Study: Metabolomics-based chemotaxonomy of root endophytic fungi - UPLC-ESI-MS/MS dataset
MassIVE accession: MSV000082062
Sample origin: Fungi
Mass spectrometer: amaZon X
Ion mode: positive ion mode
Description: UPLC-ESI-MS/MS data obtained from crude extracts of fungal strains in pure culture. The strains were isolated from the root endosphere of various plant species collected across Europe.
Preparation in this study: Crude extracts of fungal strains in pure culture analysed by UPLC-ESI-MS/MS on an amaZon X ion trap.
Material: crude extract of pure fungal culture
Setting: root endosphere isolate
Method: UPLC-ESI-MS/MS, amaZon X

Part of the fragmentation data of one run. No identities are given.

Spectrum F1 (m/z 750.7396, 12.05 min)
- MZ 210.166 INT 25
- MZ 228.127 INT 29
- MZ 244.087 INT 100
- MZ 245.096 INT 9
- MZ 262.058 INT 78
- MZ 263.105 INT 9
- MZ 362.167 INT 12
- MZ 461.202 INT 6
- MZ 489.213 INT 24
- MZ 507.160 INT 14
- MZ 523.212 INT 9
- MZ 541.142 INT 13
- MZ 623.225 INT 15
- MZ 722.358 INT 15

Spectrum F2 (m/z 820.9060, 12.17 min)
- MZ 266.123 INT 5
- MZ 384.123 INT 27
- MZ 385.129 INT 7
- MZ 398.164 INT 52
- MZ 399.127 INT 11
- MZ 416.129 INT 5
- MZ 545.226 INT 7
- MZ 559.241 INT 24
- MZ 560.237 INT 6
- MZ 659.295 INT 100
- MZ 660.250 INT 33

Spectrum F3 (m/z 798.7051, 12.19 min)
- MZ 234.090 INT 11
- MZ 244.124 INT 100
- MZ 245.054 INT 12
- MZ 258.123 INT 72
- MZ 259.159 INT 11
- MZ 262.098 INT 80
- MZ 276.071 INT 58
- MZ 376.144 INT 19
- MZ 523.178 INT 14
- MZ 537.224 INT 23
- MZ 541.062 INT 10
- MZ 555.191 INT 27
- MZ 637.244 INT 15
- MZ 770.360 INT 32

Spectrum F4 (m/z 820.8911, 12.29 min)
- MZ 266.005 INT 6
- MZ 280.119 INT 5
- MZ 384.152 INT 30
- MZ 385.146 INT 5
- MZ 398.161 INT 69
- MZ 399.151 INT 15
- MZ 400.110 INT 5
- MZ 545.254 INT 11
- MZ 559.209 INT 25
- MZ 560.216 INT 9
- MZ 561.203 INT 6
- MZ 659.268 INT 100
- MZ 660.236 INT 33
- MZ 661.246 INT 10

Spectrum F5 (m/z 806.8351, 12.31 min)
- MZ 266.097 INT 12
- MZ 284.086 INT 4
- MZ 384.149 INT 76
- MZ 385.146 INT 19
- MZ 402.143 INT 7
- MZ 545.176 INT 36
- MZ 546.178 INT 10
- MZ 645.264 INT 100
- MZ 646.225 INT 32
- MZ 647.235 INT 6

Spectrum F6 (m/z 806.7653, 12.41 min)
- MZ 266.102 INT 12
- MZ 284.127 INT 4
- MZ 384.143 INT 82
- MZ 385.108 INT 17
- MZ 386.166 INT 4
- MZ 402.158 INT 5
- MZ 545.217 INT 41
- MZ 546.226 INT 12
- MZ 645.223 INT 100
- MZ 646.242 INT 33
- MZ 647.228 INT 6

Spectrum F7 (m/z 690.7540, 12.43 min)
- MZ 232.119 INT 7
- MZ 350.151 INT 53
- MZ 351.174 INT 12
- MZ 364.165 INT 44
- MZ 365.145 INT 9
- MZ 368.176 INT 7
- MZ 463.249 INT 27
- MZ 464.272 INT 10
- MZ 477.199 INT 8
- MZ 491.203 INT 16
- MZ 492.234 INT 4
- MZ 577.272 INT 100
- MZ 578.204 INT 21
- MZ 591.315 INT 9

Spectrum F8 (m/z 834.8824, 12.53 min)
- MZ 266.050 INT 4
- MZ 280.113 INT 8
- MZ 298.131 INT 4
- MZ 398.172 INT 67
- MZ 399.138 INT 14
- MZ 412.185 INT 31
- MZ 413.131 INT 9
- MZ 559.211 INT 23
- MZ 560.183 INT 7
- MZ 573.237 INT 13
- MZ 574.193 INT 5
- MZ 673.292 INT 100
- MZ 674.280 INT 27
- MZ 675.324 INT 8

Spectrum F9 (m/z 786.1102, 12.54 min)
- MZ 244.080 INT 70
- MZ 245.069 INT 12
- MZ 262.095 INT 100
- MZ 364.156 INT 24
- MZ 384.151 INT 69
- MZ 385.105 INT 17
- MZ 523.218 INT 34
- MZ 525.294 INT 24
- MZ 541.041 INT 15
- MZ 545.196 INT 17
- MZ 625.272 INT 58
- MZ 626.281 INT 17
- MZ 645.219 INT 32
- MZ 784.358 INT 14

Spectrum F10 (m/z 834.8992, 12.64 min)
- MZ 280.114 INT 9
- MZ 398.180 INT 54
- MZ 399.179 INT 11
- MZ 412.190 INT 30
- MZ 413.213 INT 7
- MZ 559.193 INT 18
- MZ 560.231 INT 5
- MZ 573.249 INT 9
- MZ 673.306 INT 100
- MZ 674.298 INT 32
- MZ 675.275 INT 6

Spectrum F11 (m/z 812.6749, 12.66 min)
- MZ 258.061 INT 15
- MZ 262.120 INT 18
- MZ 386.229 INT 17
- MZ 537.284 INT 12
- MZ 551.201 INT 12
- MZ 634.615 INT 10
- MZ 648.190 INT 19
- MZ 649.220 INT 25
- MZ 765.309 INT 37
- MZ 766.187 INT 10
- MZ 770.297 INT 23
- MZ 795.460 INT 15
- MZ 798.426 INT 16
- MZ 810.357 INT 100

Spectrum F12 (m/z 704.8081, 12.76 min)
- MZ 232.144 INT 10
- MZ 350.177 INT 11
- MZ 364.181 INT 98
- MZ 365.201 INT 23
- MZ 382.257 INT 6
- MZ 477.254 INT 33
- MZ 478.221 INT 6
- MZ 577.318 INT 9
- MZ 591.286 INT 100
- MZ 592.264 INT 29

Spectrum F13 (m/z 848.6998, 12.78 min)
- MZ 280.121 INT 14
- MZ 298.126 INT 5
- MZ 412.174 INT 100
- MZ 413.200 INT 22
- MZ 573.231 INT 42
- MZ 574.215 INT 10
- MZ 687.302 INT 96
- MZ 688.281 INT 33
- MZ 689.299 INT 6

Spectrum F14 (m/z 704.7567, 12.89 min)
- MZ 232.089 INT 12
- MZ 364.180 INT 100
- MZ 365.192 INT 16
- MZ 382.184 INT 7
- MZ 477.249 INT 29
- MZ 478.280 INT 11
- MZ 591.278 INT 94
- MZ 592.282 INT 21

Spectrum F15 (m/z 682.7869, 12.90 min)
- MZ 200.055 INT 7
- MZ 210.141 INT 100
- MZ 211.113 INT 12
- MZ 228.112 INT 62
- MZ 229.090 INT 6
- MZ 342.083 INT 4
- MZ 455.152 INT 17
- MZ 456.261 INT 7
- MZ 569.297 INT 25
- MZ 570.271 INT 8
- MZ 654.413 INT 17
- MZ 655.444 INT 6

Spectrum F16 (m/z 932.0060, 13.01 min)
- MZ 350.193 INT 14
- MZ 368.161 INT 9
- MZ 477.264 INT 11
- MZ 495.286 INT 8
- MZ 577.283 INT 100
- MZ 578.264 INT 38
- MZ 579.244 INT 7
- MZ 595.279 INT 28
- MZ 596.209 INT 6
- MZ 704.377 INT 22
- MZ 705.369 INT 7
- MZ 804.440 INT 58
- MZ 805.400 INT 14
- MZ 806.462 INT 4

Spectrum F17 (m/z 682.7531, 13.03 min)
- MZ 200.119 INT 10
- MZ 210.122 INT 100
- MZ 228.085 INT 54
- MZ 255.020 INT 10
- MZ 429.019 INT 12
- MZ 455.228 INT 15
- MZ 503.934 INT 9
- MZ 569.323 INT 46
- MZ 611.417 INT 12
- MZ 654.355 INT 19
- MZ 663.374 INT 10
- MZ 664.523 INT 10
- MZ 666.546 INT 17
- MZ 680.515 INT 10

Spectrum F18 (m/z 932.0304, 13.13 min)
- MZ 350.190 INT 9
- MZ 351.206 INT 5
- MZ 368.203 INT 6
- MZ 477.316 INT 9
- MZ 495.265 INT 7
- MZ 577.272 INT 100
- MZ 578.277 INT 33
- MZ 579.330 INT 5
- MZ 595.251 INT 28
- MZ 596.254 INT 7
- MZ 704.379 INT 16
- MZ 705.361 INT 5
- MZ 804.443 INT 50
- MZ 805.398 INT 13

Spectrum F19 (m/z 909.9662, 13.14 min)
- MZ 328.166 INT 24
- MZ 455.276 INT 57
- MZ 456.330 INT 7
- MZ 472.932 INT 12
- MZ 473.263 INT 35
- MZ 555.353 INT 13
- MZ 556.287 INT 7
- MZ 654.297 INT 9
- MZ 682.339 INT 100
- MZ 683.337 INT 32
- MZ 700.316 INT 11
- MZ 701.301 INT 6
- MZ 782.471 INT 15
- MZ 788.025 INT 5

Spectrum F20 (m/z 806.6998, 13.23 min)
- MZ 266.113 INT 9
- MZ 384.124 INT 91
- MZ 385.149 INT 21
- MZ 402.151 INT 5
- MZ 545.199 INT 39
- MZ 546.176 INT 8
- MZ 645.225 INT 100
- MZ 646.231 INT 31

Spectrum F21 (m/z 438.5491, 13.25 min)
- MZ 214.015 INT 24
- MZ 215.005 INT 5
- MZ 240.072 INT 10
- MZ 270.100 INT 8
- MZ 282.072 INT 7
- MZ 284.093 INT 4
- MZ 403.312 INT 5
- MZ 420.317 INT 100
- MZ 421.295 INT 42

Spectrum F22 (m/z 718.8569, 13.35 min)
- MZ 232.077 INT 12
- MZ 246.063 INT 5
- MZ 250.058 INT 9
- MZ 364.195 INT 90
- MZ 365.151 INT 32
- MZ 378.194 INT 62
- MZ 379.196 INT 11
- MZ 382.171 INT 9
- MZ 477.281 INT 14
- MZ 491.274 INT 31
- MZ 591.267 INT 56
- MZ 592.274 INT 13
- MZ 605.279 INT 100
- MZ 606.262 INT 20

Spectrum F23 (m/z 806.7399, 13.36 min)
- MZ 266.096 INT 13
- MZ 284.094 INT 4
- MZ 384.162 INT 94
- MZ 385.186 INT 19
- MZ 402.158 INT 6
- MZ 545.190 INT 38
- MZ 546.232 INT 9
- MZ 645.264 INT 100
- MZ 646.222 INT 34

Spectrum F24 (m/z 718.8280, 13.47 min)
- MZ 232.147 INT 9
- MZ 246.120 INT 9
- MZ 364.176 INT 79
- MZ 365.169 INT 13
- MZ 378.185 INT 49
- MZ 379.207 INT 12
- MZ 382.217 INT 7
- MZ 477.267 INT 11
- MZ 491.255 INT 23
- MZ 591.314 INT 38
- MZ 592.332 INT 12
- MZ 605.311 INT 100
- MZ 606.332 INT 19
- MZ 700.294 INT 5

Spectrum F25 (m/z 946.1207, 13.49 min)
- MZ 350.153 INT 11
- MZ 364.197 INT 9
- MZ 477.241 INT 9
- MZ 577.292 INT 38
- MZ 578.276 INT 15
- MZ 591.310 INT 100
- MZ 592.286 INT 36
- MZ 593.321 INT 8
- MZ 595.300 INT 17
- MZ 609.310 INT 27
- MZ 704.426 INT 8
- MZ 718.460 INT 22
- MZ 818.447 INT 72
- MZ 819.456 INT 21

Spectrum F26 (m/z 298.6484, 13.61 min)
- MZ 124.868 INT 42
- MZ 125.095 INT 10
- MZ 137.079 INT 15
- MZ 159.114 INT 22
- MZ 173.085 INT 100
- MZ 179.991 INT 54
- MZ 195.022 INT 45
- MZ 201.084 INT 68
- MZ 231.147 INT 42
- MZ 252.978 INT 33
- MZ 257.928 INT 76
- MZ 268.259 INT 59
- MZ 279.178 INT 64
- MZ 280.005 INT 12

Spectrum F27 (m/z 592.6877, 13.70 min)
- MZ 175.090 INT 6
- MZ 233.199 INT 5
- MZ 342.155 INT 21
- MZ 343.192 INT 6
- MZ 360.199 INT 4
- MZ 388.227 INT 4
- MZ 418.262 INT 7
- MZ 564.355 INT 12
- MZ 574.349 INT 100
- MZ 575.359 INT 39
- MZ 576.417 INT 9

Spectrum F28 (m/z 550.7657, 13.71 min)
- MZ 282.224 INT 4
- MZ 294.261 INT 100
- MZ 295.246 INT 19
- MZ 300.272 INT 23
- MZ 532.464 INT 7

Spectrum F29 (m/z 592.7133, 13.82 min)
- MZ 233.173 INT 5
- MZ 342.181 INT 16
- MZ 344.234 INT 5
- MZ 418.236 INT 5
- MZ 564.393 INT 9
- MZ 574.362 INT 100
- MZ 575.346 INT 34
- MZ 576.383 INT 13

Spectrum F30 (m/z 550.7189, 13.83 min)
- MZ 282.205 INT 8
- MZ 294.246 INT 100
- MZ 295.229 INT 26
- MZ 298.226 INT 5
- MZ 300.258 INT 19
- MZ 419.255 INT 9
- MZ 505.172 INT 7
- MZ 507.316 INT 12
- MZ 513.272 INT 21
- MZ 514.312 INT 7
- MZ 515.264 INT 6
- MZ 531.407 INT 8
- MZ 532.336 INT 7
- MZ 533.178 INT 13
